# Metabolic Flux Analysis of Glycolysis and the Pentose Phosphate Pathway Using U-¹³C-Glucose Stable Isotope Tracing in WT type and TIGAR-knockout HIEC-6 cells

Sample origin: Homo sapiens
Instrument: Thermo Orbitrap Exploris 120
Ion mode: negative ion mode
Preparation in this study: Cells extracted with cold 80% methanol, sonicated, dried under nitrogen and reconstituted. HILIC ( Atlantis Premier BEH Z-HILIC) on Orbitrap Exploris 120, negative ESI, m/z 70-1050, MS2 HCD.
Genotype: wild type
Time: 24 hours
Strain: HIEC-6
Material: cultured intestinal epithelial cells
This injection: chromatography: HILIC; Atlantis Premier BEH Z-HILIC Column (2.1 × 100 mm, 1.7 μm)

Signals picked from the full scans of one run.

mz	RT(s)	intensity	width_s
500.171	233	2.0e5	2
141.017	233	9.1e5	3
89.024	233	8.2e5	5
567.086	233	3.6e5	1
499.178	233	3.5e5	5
384.972	233	2.9e5	10
515.142	233	1.6e6	4
789.201	233	8.1e5	2
168.989	233	5.0e5	7
132.030	233	4.4e5	2
85.579	233	4.1e5	4
112.923	233	2.9e5	8
272.054	234	1.1e6	3
275.064	234	4.1e5	2
120.032	234	3.0e5	12
74.025	234	2.9e5	11
371.979	234	2.3e5	2
494.192	234	4.6e5	2
242.044	234	1.8e6	3
335.069	234	1.0e6	6
485.203	234	8.7e5	4
335.022	234	7.5e5	3
245.053	234	5.4e5	2
236.846	234	4.9e5	3
237.339	234	4.0e5	3
606.938	234	3.2e5	2
136.007	234	2.3e5	2
79.956	235	2.1e6	3
514.150	235	2.1e6	4
79.957	235	1.7e6	2
338.016	235	1.2e6	4
355.028	235	6.0e5	3
236.843	235	4.5e5	3
102.020	235	3.8e5	3
283.264	235	3.6e5	25
1011.325	235	3.1e5	4
516.146	235	2.9e5	4
572.077	235	2.3e5	2
85.468	235	2.1e5	4
201.071	235	1.9e6	3
773.203	235	9.5e5	4
757.253	235	5.7e5	5
531.110	235	4.4e5	2
281.098	235	3.8e5	2
235.075	235	3.0e5	2
511.219	235	2.8e5	1
236.877	235	2.5e5	2
751.241	235	2.4e5	2
155.046	235	2.1e5	2
216.854	235	1.0e6	6
353.032	235	9.9e5	4
354.030	235	9.6e5	5
237.306	235	2.5e5	2
173.057	235	1.6e6	3
108.029	235	1.1e6	4
339.013	235	7.9e5	3
532.108	235	7.8e5	2
114.949	235	5.5e5	6
735.271	235	4.6e5	4
235.979	235	3.3e5	6
569.088	236	1.1e6	5
132.900	236	9.1e5	7
272.982	236	5.9e5	2
411.156	236	5.9e5	2
540.070	236	3.0e5	2
1033.306	236	2.7e5	2
706.173	236	2.1e5	2
105.019	236	2.1e5	4
167.066	236	2.0e5	2
73.029	236	1.9e5	4
165.051	236	1.7e6	2
135.895	236	1.7e6	7
773.227	236	1.1e6	5
742.192	236	3.6e5	1
136.893	236	3.3e5	4
370.959	236	3.0e5	2
567.086	236	2.7e5	2
88.040	236	2.7e5	8
191.984	236	9.3e5	3
167.834	236	9.0e5	2
130.087	236	8.9e5	7
309.002	236	8.4e5	2
571.084	236	5.1e5	4
217.854	236	3.0e5	5
134.037	236	3.0e5	2
141.017	236	1.1e6	1
217.003	236	6.3e5	5
595.149	236	2.7e5	1
255.233	237	5.7e5	27
144.866	237	5.7e5	1
384.971	237	2.6e5	4
364.964	237	2.5e5	2
246.922	237	2.3e5	2
137.892	237	5.5e5	8
190.859	237	3.9e5	2
313.021	237	2.0e5	2
170.833	237	6.7e5	2
146.863	237	3.6e5	2
192.856	237	3.1e5	2
169.831	237	2.7e5	1
135.895	238	1.8e6	2
322.069	238	1.1e6	2
132.900	238	7.4e5	1
99.926	238	4.5e5	8
172.830	238	3.6e5	2
162.842	238	2.2e5	2
295.050	238	1.8e6	2
160.935	238	6.4e5	2
236.971	238	1.5e6	24
159.939	238	7.0e5	4
201.026	238	5.9e5	23
92.928	238	4.6e5	2
94.925	238	3.1e5	2
117.929	238	1.5e6	1
114.934	238	5.3e5	2
114.949	238	4.9e5	1
118.927	238	3.4e5	2
154.947	238	2.5e5	1
255.065	239	7.3e5	2
118.969	239	6.8e5	1
238.969	239	2.5e5	4
483.101	239	1.3e6	1
565.104	239	1.2e6	1
567.007	239	1.0e6	3
731.012	239	9.9e5	2
649.009	239	9.2e5	1
647.107	239	8.9e5	1
401.098	239	7.1e5	1
729.110	239	6.3e5	1
410.987	239	5.8e5	1
118.051	239	4.2e5	1
403.000	239	2.9e5	1
645.989	239	6.7e5	4
727.992	239	5.5e5	3
482.987	239	4.9e5	1
509.022	239	4.9e5	1
200.973	239	1.1e6	2
855.000	240	1.5e6	5
455.013	240	1.0e6	6
127.001	240	9.9e5	15
209.004	240	7.1e5	3
619.019	240	1.4e6	5
882.052	240	1.0e6	2
398.982	240	9.9e5	3
387.048	240	8.5e5	4
1031.029	240	1.2e6	3
774.994	240	1.1e6	4
291.007	240	1.0e6	14
856.997	240	9.3e5	2
117.258	240	4.9e5	2
106.784	240	1.5e6	2
537.017	240	1.5e6	8
96.757	240	7.1e5	4
137.759	240	7.1e5	8
1031.529	240	6.6e5	2
691.997	241	1.2e6	4
373.010	241	1.2e6	5
964.056	241	6.5e5	4
937.003	241	1.4e6	4
990.025	241	7.1e5	3
701.023	242	1.6e6	5
106.784	242	1.6e6	2
306.020	242	7.8e5	2
115.895	242	4.2e5	2
202.074	242	2.1e6	6
891.025	242	1.0e6	2
527.991	242	1.0e6	4
783.026	242	6.6e5	4
76.256	242	7.5e5	4
224.027	242	7.0e5	2
97.784	242	5.9e5	10
716.020	243	7.4e5	2
633.001	243	1.9e6	14
1003.554	243	1.1e6	4
88.672	243	1.1e6	11
178.761	243	6.1e5	4
718.046	243	2.0e6	6
800.049	243	1.4e6	10
534.022	243	1.0e6	3
158.260	243	7.1e5	13
616.024	243	1.8e6	4
827.071	243	1.4e6	2
921.048	243	7.2e5	7
780.031	244	2.0e6	2
452.020	244	1.7e6	2
370.017	244	1.5e6	2
390.034	244	1.0e6	6
606.942	244	9.5e5	10
567.007	244	6.2e5	4
178.761	244	4.7e5	2
480.985	245	9.0e5	2
862.034	245	6.8e5	2
990.074	245	1.5e6	2
472.037	245	1.1e6	12
117.258	245	6.5e5	7
308.031	245	5.7e5	2
932.027	245	1.1e6	3
373.011	245	9.7e5	4
142.019	245	8.7e5	13
1003.552	245	8.2e5	2
76.256	245	7.4e5	4
79.561	246	1.6e6	5
1014.531	246	1.3e6	6
850.024	246	6.7e5	2
691.997	246	6.2e5	2
891.025	246	1.1e6	1
657.999	246	5.0e5	2
345.015	246	6.3e5	2
633.069	246	1.5e6	2
469.051	246	1.4e6	2
305.032	247	2.0e6	10
387.039	247	1.6e6	10
973.028	247	1.5e6	3
719.049	247	4.7e5	2
534.017	247	3.7e5	3
567.007	248	7.3e5	2
308.031	248	6.9e5	7
306.021	248	6.4e5	5
137.759	248	5.6e5	6
551.004	248	1.5e6	4
938.081	248	1.5e6	4
964.055	248	7.0e5	3
469.051	248	1.3e6	1
305.014	248	1.6e6	5
775.079	248	1.4e6	3
633.008	248	1.0e6	4
96.757	248	5.3e5	4
117.258	248	4.0e5	5
973.529	249	1.5e6	3
447.067	249	1.1e6	3
562.004	249	5.5e5	1
480.001	250	7.3e5	5
606.932	250	6.9e5	5
305.034	250	1.8e6	5
387.002	250	5.8e5	2
485.003	250	4.7e5	7
1014.029	251	1.9e6	4
96.757	251	5.3e5	3
82.003	251	3.9e5	7
492.990	252	9.2e5	11
731.012	252	8.4e5	18
99.006	252	6.3e5	4
427.019	252	8.1e5	12
974.030	252	4.9e5	1
345.015	252	1.2e6	8
482.987	252	7.1e5	9
528.985	252	5.1e5	4
116.929	253	1.5e6	9
223.014	253	6.4e5	2
903.507	253	3.8e5	4
305.014	253	1.3e6	2
986.011	253	1.0e6	13
551.004	253	9.1e5	2
551.010	253	8.3e5	2
633.008	253	7.1e5	3
891.025	253	9.1e5	5
143.023	253	4.7e5	4
591.025	253	6.4e5	8
446.982	253	5.5e5	2
932.528	253	5.1e5	4
400.977	253	3.9e5	7
985.510	253	3.9e5	7
365.063	253	3.8e5	2
646.989	253	3.7e5	4
813.015	254	4.3e5	10
658.000	254	8.4e5	4
551.060	254	8.0e5	4
891.526	254	3.2e5	4
137.759	254	3.1e5	4
904.009	254	1.1e6	14
649.009	254	1.1e6	12
823.007	254	3.8e5	3
575.997	254	3.5e5	4
562.004	254	2.7e5	2
328.984	254	2.6e5	5
271.070	254	2.4e5	2
1026.010	255	7.8e5	4
862.004	255	5.0e5	6
944.508	255	8.1e5	5
529.070	255	3.7e5	3
891.999	255	2.7e5	2
727.992	255	6.7e5	8
480.985	255	1.9e6	11
905.011	255	2.7e5	4
915.960	255	2.2e5	6
797.062	255	2.2e5	2
574.994	256	1.8e6	15
563.986	256	1.3e6	11
645.989	256	1.0e6	5
562.988	256	1.0e6	9
644.991	256	8.5e5	2
567.006	256	7.5e5	14
469.051	256	6.4e5	2
809.996	256	5.0e5	3
141.025	256	5.0e5	6
726.994	256	4.5e5	10
141.130	256	2.6e5	3
141.060	256	2.1e5	4
509.022	256	1.2e6	11
398.982	256	9.2e5	14
446.982	256	3.5e5	4
821.505	256	2.8e5	4
410.987	256	1.1e6	17
263.012	256	3.4e5	9
319.095	256	2.9e5	4
987.014	256	1.9e5	4
944.007	256	8.3e5	7
74.025	256	8.1e5	1
996.989	256	4.4e5	3
728.993	256	3.6e5	3
97.672	256	3.1e5	5
895.018	256	2.7e5	7
170.043	256	2.4e5	4
141.013	257	1.4e6	2
926.967	257	5.8e5	7
1008.969	257	4.7e5	10
224.027	257	2.1e5	2
317.977	257	1.6e6	16
236.977	257	5.2e5	5
480.001	257	2.0e5	5
1037.990	257	4.3e5	2
283.029	257	3.9e5	3
862.505	257	3.5e5	5
564.985	257	3.4e5	4
874.487	257	3.4e5	3
750.956	257	2.4e5	2
209.004	257	2.3e5	10
732.016	257	2.3e5	8
937.002	257	2.0e5	5
316.979	258	7.2e5	13
955.988	258	4.7e5	4
780.001	258	2.9e5	4
483.133	258	2.2e5	2
997.491	258	1.9e5	5
211.076	258	2.7e5	4
423.112	258	9.2e5	3
505.115	258	2.1e5	3
914.986	258	5.1e5	3
873.985	258	4.9e5	3
832.983	258	4.3e5	8
218.958	258	3.5e5	12
116.072	258	2.6e5	3
1038.492	258	2.1e5	3
70.338	259	1.5e6	1
791.982	259	4.4e5	8
967.968	259	3.1e5	5
305.079	259	5.0e5	4
551.059	259	2.6e5	2
586.009	259	2.3e5	4
340.000	259	1.9e5	6
223.028	260	5.0e5	4
750.980	260	4.1e5	4
792.483	260	2.1e5	5
656.057	260	1.6e6	7
984.069	260	3.5e5	4
844.024	260	2.0e5	6
738.060	261	1.5e6	5
977.021	261	2.2e5	3
492.051	261	1.9e6	7
820.063	261	1.2e6	5
902.066	261	6.4e5	5
885.965	261	3.2e5	2
961.548	261	2.8e5	1
709.978	261	2.7e5	3
762.021	261	2.1e5	5
328.045	261	6.9e5	7
279.980	261	2.3e5	5
410.048	261	1.2e6	7
387.044	261	2.6e5	7
574.054	262	1.6e6	7
201.025	262	7.2e5	8
833.957	262	2.7e5	11
195.061	262	2.6e5	2
100.040	262	4.6e5	8
351.067	262	3.6e5	5
778.992	262	2.6e5	9
751.954	262	1.9e5	10
223.028	262	5.6e5	3
191.984	262	6.3e5	8
74.025	262	4.4e5	4
248.038	263	2.7e5	7
200.055	263	1.3e6	1
158.939	264	1.0e6	5
141.021	264	5.4e5	4
762.961	264	2.1e5	6
217.003	264	4.5e5	17
238.969	264	2.3e5	12
191.984	264	6.7e5	2
143.991	264	2.7e5	7
249.016	264	2.1e5	10
216.099	264	2.1e5	4
844.964	265	2.9e5	3
190.986	265	2.6e5	8
335.148	265	2.2e5	6
116.972	265	6.6e5	1
236.971	266	1.4e6	14
85.004	266	4.6e5	6
167.066	266	2.4e5	7
223.028	266	5.7e5	35
208.119	267	3.3e5	5
